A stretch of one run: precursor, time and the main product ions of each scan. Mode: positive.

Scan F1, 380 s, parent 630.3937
- mid (4 to 15%): 152.072,184.074,206.099,302.147,528.348
- high (15 to 50%): 122.062,140.070,188.092,220.036,350.238,353.261,546.349
- top (over 50%): 301.135,349.234

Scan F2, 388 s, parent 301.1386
- mid (4 to 15%): 125.000,136.935,190.918,210.962,247.001
- high (15 to 50%): 104.110,149.011,167.019,184.047,190.954,198.969,216.979,228.973
- top (over 50%): 184.075

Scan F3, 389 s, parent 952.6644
- mid (4 to 15%): 184.069,487.174,488.282,546.203,546.228,548.362
- high (15 to 50%): 104.108,487.276,547.357
- top (over 50%): 546.351

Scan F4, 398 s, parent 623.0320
- mid (4 to 15%): 331.954,351.957,353.958,415.971,457.982,541.014
- high (15 to 50%): 393.973,413.967,455.989,475.988,477.988,558.020
- top (over 50%): 540.006,623.032

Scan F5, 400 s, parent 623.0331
- mid (4 to 15%): 184.073,331.954,351.958,353.957,415.973,541.007
- high (15 to 50%): 393.971,413.978,455.986,475.997,477.992,558.014
- top (over 50%): 540.006,623.030

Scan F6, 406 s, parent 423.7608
- high (15 to 50%): 124.996,181.027,229.075,247.086,269.102,321.152,370.197,388.210,419.260,421.227
- top (over 50%): 184.074,351.186,369.191,387.202

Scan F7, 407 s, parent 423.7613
- high (15 to 50%): 125.000,163.016,221.055,229.069,287.116,321.147,351.174,388.220,419.258,421.228
- top (over 50%): 184.073,247.086,369.193,387.205

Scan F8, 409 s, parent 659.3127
- mid (4 to 15%): 184.075,349.058,350.065
- high (15 to 50%): 334.243
- top (over 50%): 333.238

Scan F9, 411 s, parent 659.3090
- mid (4 to 15%): 184.072,330.169,334.244,349.056
- top (over 50%): 333.238

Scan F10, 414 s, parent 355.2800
- mid (4 to 15%): 95.078,109.096,119.054,124.973,137.078,147.117,156.091,185.078,245.221,264.262,265.283,303.185
- high (15 to 50%): 184.074
- top (over 50%): 355.282

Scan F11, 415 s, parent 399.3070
- mid (4 to 15%): 124.997,244.204,264.264,366.202
- top (over 50%): 184.071,399.303

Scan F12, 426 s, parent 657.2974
- mid (4 to 15%): 184.070,333.235,335.255,349.063
- high (15 to 50%): 332.226
- top (over 50%): 331.222

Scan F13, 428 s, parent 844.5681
- mid (4 to 15%): 146.976,659.474,660.508,662.416,663.516,785.363,787.512
- high (15 to 50%): 184.073,662.501,785.496,786.489,844.568
- top (over 50%): 661.501

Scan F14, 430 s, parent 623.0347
- mid (4 to 15%): 184.076,269.938,351.967,413.966,415.965,541.003
- high (15 to 50%): 331.958,393.968,455.984,475.996,477.985,558.019
- top (over 50%): 540.006,623.030

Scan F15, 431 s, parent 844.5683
- mid (4 to 15%): 184.074,663.505,787.501
- high (15 to 50%): 662.504,786.497,844.567
- top (over 50%): 661.501,785.494

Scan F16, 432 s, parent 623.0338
- mid (4 to 15%): 289.946,331.950,351.964,413.978,415.972,457.986,541.003
- high (15 to 50%): 393.967,455.984,475.993,477.989,558.014
- top (over 50%): 540.005,623.030

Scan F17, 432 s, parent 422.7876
- mid (4 to 15%): 95.086,146.986,186.078,218.128,221.055,321.146,322.139
- high (15 to 50%): 185.080,421.235
- top (over 50%): 184.074

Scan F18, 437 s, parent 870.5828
- mid (4 to 15%): 687.322,689.520,813.507
- high (15 to 50%): 184.072,688.520,812.509,870.586
- top (over 50%): 687.518,811.511

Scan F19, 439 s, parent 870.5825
- mid (4 to 15%): 529.246,687.349,687.394,689.526,813.486,813.529
- high (15 to 50%): 688.516,812.524,870.573
- top (over 50%): 184.075,687.517,811.506

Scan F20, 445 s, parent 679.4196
- mid (4 to 15%): 104.100,125.008,134.995,349.061,357.225,449.133,483.109,499.338,505.223,522.360,676.448,677.443
- high (15 to 50%): 679.414
- top (over 50%): 184.071

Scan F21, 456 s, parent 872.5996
- mid (4 to 15%): 184.071,688.516,691.535,812.514,815.523,870.586
- high (15 to 50%): 687.518,690.536,811.513,814.528,872.598
- top (over 50%): 689.531,813.526

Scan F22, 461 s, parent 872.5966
- mid (4 to 15%): 184.070,691.540,815.531
- high (15 to 50%): 690.534,814.528,872.598
- top (over 50%): 689.531,813.522

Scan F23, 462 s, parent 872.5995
- mid (4 to 15%): 184.072,691.540,815.534
- high (15 to 50%): 690.535,814.529
- top (over 50%): 689.532,813.526,872.598

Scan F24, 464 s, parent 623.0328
- mid (4 to 15%): 287.948,331.951,353.955,457.985
- high (15 to 50%): 393.969,413.983,415.970,455.980,475.995,477.988,541.003,558.020
- top (over 50%): 540.007,623.033

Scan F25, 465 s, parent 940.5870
- mid (4 to 15%): 105.102,691.447,691.552,815.487,872.466,873.468
- high (15 to 50%): 184.073,689.529,690.528,814.533,873.606,874.619
- top (over 50%): 813.527,872.604

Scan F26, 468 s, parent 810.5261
- mid (4 to 15%): 275.202,628.455,629.469,631.492,751.466,752.447,753.475,810.530
- high (15 to 50%): 146.981,627.456
- top (over 50%): 184.074

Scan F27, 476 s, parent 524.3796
- mid (4 to 15%): 97.099,104.104,134.997,184.032,185.082,186.077,220.961,264.271,265.263,268.266,342.296
- high (15 to 50%): 250.250,341.302
- top (over 50%): 184.072

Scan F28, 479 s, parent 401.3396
- mid (4 to 15%): 95.085,145.107,147.112,149.098,197.133,247.238,253.189,365.310
- high (15 to 50%): 107.084,159.118,175.112,184.070,383.324
- top (over 50%): 401.339

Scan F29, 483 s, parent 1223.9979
- mid (4 to 15%): 423.209,425.333,442.342,464.348,823.662
- high (15 to 50%): 424.325,441.331
- top (over 50%): 423.321

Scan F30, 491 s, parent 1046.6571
- mid (4 to 15%): 184.074,294.926,338.940,397.241,465.218,533.256,593.222,676.367,884.627
- top (over 50%): 1046.667

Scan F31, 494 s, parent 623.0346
- mid (4 to 15%): 226.952,351.954,353.946,413.970,415.970,455.992,539.859,540.985
- high (15 to 50%): 393.971,475.993,477.989,558.020
- top (over 50%): 540.007,623.036

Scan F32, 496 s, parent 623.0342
- mid (4 to 15%): 289.941,351.955,353.957,540.997
- high (15 to 50%): 331.964,393.973,395.967,415.967,455.992,475.989,477.990,558.011
- top (over 50%): 540.012,623.030

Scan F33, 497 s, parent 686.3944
- mid (4 to 15%): 158.951,226.955,351.064,360.295,360.318,361.325,367.070
- high (15 to 50%): 350.063
- top (over 50%): 184.072,349.059

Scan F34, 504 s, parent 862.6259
- mid (4 to 15%): 158.965,256.259,264.202,265.264,282.276,502.500,521.510,735.444
- high (15 to 50%): 184.072,252.272,520.507
- top (over 50%): 264.266

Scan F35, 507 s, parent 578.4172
- low (up to 4%): 105.068,122.064,184.890,280.266,532.547,576.533
- mid (4 to 15%): 109.103,149.135,276.183,277.186,277.214,299.185
- high (15 to 50%): 298.178
- top (over 50%): 578.418

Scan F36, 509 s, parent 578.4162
- mid (4 to 15%): 136.942,165.128,177.129,184.082,191.014,220.184,249.934,276.186,277.216,299.171,563.517
- high (15 to 50%): 298.177,562.522
- top (over 50%): 578.420

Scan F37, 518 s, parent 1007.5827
- mid (4 to 15%): 134.995,146.973,200.951,226.923,256.980,310.927,378.908,939.418,942.610,961.460
- high (15 to 50%): 226.951,940.595,941.606
- top (over 50%): 939.595

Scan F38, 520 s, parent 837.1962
- mid (4 to 15%): 146.987,158.962,167.059,226.044,240.099,356.071,362.921,656.465
- high (15 to 50%): 184.074,226.949,299.063,355.066,357.063
- top (over 50%): 837.202

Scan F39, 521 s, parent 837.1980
- mid (4 to 15%): 167.055,226.914,239.090,300.062,356.072,357.059,359.026,362.924,654.623
- high (15 to 50%): 184.073,226.949,299.062,355.071
- top (over 50%): 837.204

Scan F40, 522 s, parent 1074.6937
- mid (4 to 15%): 135.002,184.076,200.943,206.108,216.920,227.955,270.969,284.900,320.867,336.926,378.919,939.610
- high (15 to 50%): 226.951
- top (over 50%): 1074.700

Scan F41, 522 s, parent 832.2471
- high (15 to 50%): 167.046,225.043,226.953,240.102,300.066,356.068,359.036,415.035,429.087,626.505
- top (over 50%): 184.075,239.096,299.062,355.070

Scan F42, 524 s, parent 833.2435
- mid (4 to 15%): 149.044,226.944,240.089,285.013,301.061
- high (15 to 50%): 167.056,184.070,239.092,300.068,356.071,359.027,415.038
- top (over 50%): 299.059,355.067

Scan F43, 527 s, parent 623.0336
- high (15 to 50%): 158.964,216.926,226.948,393.971,413.979,415.965,456.000,475.993,477.991,541.003,558.021,620.495
- top (over 50%): 539.999,623.027

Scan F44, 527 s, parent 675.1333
- mid (4 to 15%): 135.003,162.045,163.117,184.077,252.268,264.263,560.259,606.477,673.490
- high (15 to 50%): 226.946,336.923,349.051,350.058
- top (over 50%): 200.952

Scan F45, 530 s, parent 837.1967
- low (up to 4%): 241.090
- mid (4 to 15%): 167.057,225.043,226.951,239.095,240.093,299.061,300.056,301.061,355.069,356.068,357.061,359.027
- top (over 50%): 837.197

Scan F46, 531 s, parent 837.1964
- mid (4 to 15%): 167.055,225.039,226.948,239.093,240.097,241.093,299.060,300.063,301.057,355.069,356.069,357.065,359.024
- top (over 50%): 837.197

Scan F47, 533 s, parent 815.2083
- mid (4 to 15%): 240.096,270.975,373.075,415.038,429.086
- high (15 to 50%): 167.055,184.072,239.095,300.054,356.066,357.068,359.019
- top (over 50%): 299.061,355.067

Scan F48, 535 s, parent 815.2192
- mid (4 to 15%): 240.096,373.070
- high (15 to 50%): 225.043,285.008,300.059,356.068,357.069,359.028,415.034
- top (over 50%): 167.055,184.073,239.095,299.062,355.068

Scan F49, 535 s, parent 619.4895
- mid (4 to 15%): 158.967,216.925,393.958,457.996,475.988
- high (15 to 50%): 335.219,413.972,415.964,455.990,477.995,541.010,558.008
- top (over 50%): 540.004,619.489

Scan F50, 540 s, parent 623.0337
- mid (4 to 15%): 291.935
- high (15 to 50%): 158.961,216.925,218.922,226.951,331.944,393.971,475.989,541.003,558.007,558.479
- top (over 50%): 477.998,540.003,623.028

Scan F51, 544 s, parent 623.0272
- high (15 to 50%): 158.961,200.952,351.958,393.950,415.972,475.990,477.985,541.003,557.996,558.492
- top (over 50%): 216.922,226.948,540.002,623.035

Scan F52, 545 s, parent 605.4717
- mid (4 to 15%): 122.980,135.001,200.908,216.924,226.956,277.186,296.845,336.936,349.188,352.812,534.507,603.527
- high (15 to 50%): 605.478
- top (over 50%): 200.952

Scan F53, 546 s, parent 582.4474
- mid (4 to 15%): 135.003,184.886,200.944,276.199,298.126,299.186,534.541,535.519,546.526,565.532,579.523
- high (15 to 50%): 298.177,564.530
- top (over 50%): 582.445

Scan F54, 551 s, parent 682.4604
- mid (4 to 15%): 134.998,148.931,158.962,200.954,206.887,216.890,216.924,245.068,435.177,546.406,548.485
- high (15 to 50%): 226.954,547.485
- top (over 50%): 546.478

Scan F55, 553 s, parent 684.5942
- low (up to 4%): 274.180
- mid (4 to 15%): 158.934,215.983,216.925,681.504,682.507
- high (15 to 50%): 546.489,547.481
- top (over 50%): 684.589

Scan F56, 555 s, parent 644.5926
- mid (4 to 15%): 252.273
- high (15 to 50%): 265.270,282.278
- top (over 50%): 264.267

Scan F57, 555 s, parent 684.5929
- low (up to 4%): 137.047,163.131,362.129,401.272,682.581
- mid (4 to 15%): 158.972,243.927,264.275,405.296,546.487,547.490,682.500
- high (15 to 50%): 226.947
- top (over 50%): 684.591

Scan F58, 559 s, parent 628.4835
- mid (4 to 15%): 218.910,302.135,349.064,562.507
- high (15 to 50%): 301.130,561.507
- top (over 50%): 560.498

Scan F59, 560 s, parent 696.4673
- mid (4 to 15%): 560.384,561.434,562.506
- high (15 to 50%): 561.501
- top (over 50%): 560.501

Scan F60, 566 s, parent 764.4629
- mid (4 to 15%): 159.972,226.897,227.957
- high (15 to 50%): 560.500,561.502
- top (over 50%): 158.963,226.949

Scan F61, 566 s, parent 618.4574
- mid (4 to 15%): 164.921,329.953,477.991,540.003,557.970,558.029,560.347,560.388,562.487,616.498
- high (15 to 50%): 561.504
- top (over 50%): 560.497

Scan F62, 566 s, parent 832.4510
- mid (4 to 15%): 167.053,225.043,294.934,300.058,356.070,357.069,359.022,561.503
- high (15 to 50%): 239.092,299.060,355.068,560.501
- top (over 50%): 158.963,226.949

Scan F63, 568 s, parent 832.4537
- mid (4 to 15%): 167.057,225.038,294.936,300.060,356.067,359.020,415.027,561.510
- high (15 to 50%): 158.964,239.093,299.058,355.067,560.494
- top (over 50%): 226.951

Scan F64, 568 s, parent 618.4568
- mid (4 to 15%): 164.915,393.974,477.945,477.989,558.015,560.371,561.407,561.560,562.512,615.497
- high (15 to 50%): 540.004,561.502
- top (over 50%): 560.501

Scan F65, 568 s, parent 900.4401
- mid (4 to 15%): 294.938,560.503,561.494
- high (15 to 50%): 158.964
- top (over 50%): 226.951

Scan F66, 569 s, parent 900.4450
- mid (4 to 15%): 294.939,560.493,561.485
- high (15 to 50%): 158.965
- top (over 50%): 226.951

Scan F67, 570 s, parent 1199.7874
- low (up to 4%): 430.896,538.277,587.493,624.855,1197.766
- mid (4 to 15%): 226.953
- top (over 50%): 1199.781

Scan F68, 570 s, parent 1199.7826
- low (up to 4%): 219.173,294.942,362.917,392.875,527.149,590.617,662.845,675.287,677.359,1197.604
- mid (4 to 15%): 1197.764
- top (over 50%): 1199.783

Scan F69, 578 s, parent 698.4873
- mid (4 to 15%): 158.961,200.948,265.272,560.408,563.445,575.471,645.355
- high (15 to 50%): 226.952,561.500,563.527,575.522
- top (over 50%): 560.497,562.513,574.510

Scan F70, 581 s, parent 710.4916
- mid (4 to 15%): 134.998,200.949,218.913,226.954,336.926,574.389,576.522
- high (15 to 50%): 575.513
- top (over 50%): 574.516

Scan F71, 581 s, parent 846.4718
- mid (4 to 15%): 200.949,216.928,226.833,226.900,294.949,336.921,562.498,574.523,575.522
- high (15 to 50%): 158.964
- top (over 50%): 226.950

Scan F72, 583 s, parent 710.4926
- mid (4 to 15%): 158.954,216.920,233.917,243.944,244.974,336.928,404.927,574.407,576.522,708.168
- high (15 to 50%): 200.953,226.951,575.519
- top (over 50%): 574.516

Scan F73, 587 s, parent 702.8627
- mid (4 to 15%): 184.074,218.920,227.961,294.935,362.912
- high (15 to 50%): 158.965
- top (over 50%): 226.949

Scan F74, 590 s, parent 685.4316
- low (up to 4%): 685.158
- top (over 50%): 685.432

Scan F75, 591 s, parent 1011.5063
- mid (4 to 15%): 216.923,226.950,349.058,687.442
- top (over 50%): 685.433,686.437

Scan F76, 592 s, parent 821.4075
- mid (4 to 15%): 216.922,226.954,687.451
- high (15 to 50%): 686.441
- top (over 50%): 685.435

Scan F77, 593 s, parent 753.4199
- mid (4 to 15%): 158.958,216.924,218.915,226.955,686.281,686.355,687.440
- high (15 to 50%): 686.430
- top (over 50%): 685.434

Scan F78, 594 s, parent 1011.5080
- mid (4 to 15%): 226.954,349.061,687.437
- high (15 to 50%): 686.436
- top (over 50%): 685.436

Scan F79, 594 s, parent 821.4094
- mid (4 to 15%): 157.086,158.951,200.949,216.916,218.920,226.943,589.544,685.157,686.352,687.447
- high (15 to 50%): 588.525,685.363,686.439
- top (over 50%): 685.437

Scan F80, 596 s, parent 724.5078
- mid (4 to 15%): 590.532,687.445
- high (15 to 50%): 589.534,686.439
- top (over 50%): 588.530,685.433

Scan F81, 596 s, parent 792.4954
- mid (4 to 15%): 589.534,590.532
- high (15 to 50%): 588.524
- top (over 50%): 158.962,226.951

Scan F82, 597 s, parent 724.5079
- mid (4 to 15%): 590.542,687.445
- high (15 to 50%): 589.536,686.437
- top (over 50%): 588.530,685.434

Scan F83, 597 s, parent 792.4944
- mid (4 to 15%): 589.526
- high (15 to 50%): 588.531
- top (over 50%): 158.965,226.952

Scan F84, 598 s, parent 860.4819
- mid (4 to 15%): 198.127,294.940,588.535,589.531
- high (15 to 50%): 158.963
- top (over 50%): 226.951

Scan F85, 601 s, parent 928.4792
- mid (4 to 15%): 227.953,294.937,362.929,588.519,589.530
- high (15 to 50%): 158.963
- top (over 50%): 226.952

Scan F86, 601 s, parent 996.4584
- mid (4 to 15%): 227.960,294.940,362.927,430.902,588.523,994.709
- high (15 to 50%): 158.966
- top (over 50%): 226.949

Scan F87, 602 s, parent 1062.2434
- mid (4 to 15%): 158.960,216.922,218.919,294.938,430.918,498.907,588.539
- high (15 to 50%): 362.926,1062.248
- top (over 50%): 226.952

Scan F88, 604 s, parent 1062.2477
- mid (4 to 15%): 216.930,226.899,270.979,355.070,362.918,371.103,372.109,430.907,498.901,588.513,994.747
- high (15 to 50%): 158.964,1062.237
- top (over 50%): 226.951

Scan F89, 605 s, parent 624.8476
- mid (4 to 15%): 200.948,301.096,413.973,475.994,477.983,539.974,621.926
- high (15 to 50%): 158.965,216.922,301.140,540.016,623.015
- top (over 50%): 226.949,622.028

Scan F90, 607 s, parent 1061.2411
- mid (4 to 15%): 200.951,299.065,300.062,357.065,359.024,362.919,371.099,373.074,430.095,430.899,994.701
- high (15 to 50%): 355.070
- top (over 50%): 226.949,1061.231

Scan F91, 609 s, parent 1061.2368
- mid (4 to 15%): 200.953,299.056,356.069,359.030,361.029,362.921,371.104,372.105,373.074,447.901,994.731
- high (15 to 50%): 226.950,355.062
- top (over 50%): 1061.235

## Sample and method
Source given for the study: animalia
Instrument: maXis
Preparation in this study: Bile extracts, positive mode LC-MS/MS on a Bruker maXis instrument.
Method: positive mode LC-MS/MS, maXis
Material: bile
Dataset: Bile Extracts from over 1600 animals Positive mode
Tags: Bile Acids, Animals, Bile Salts
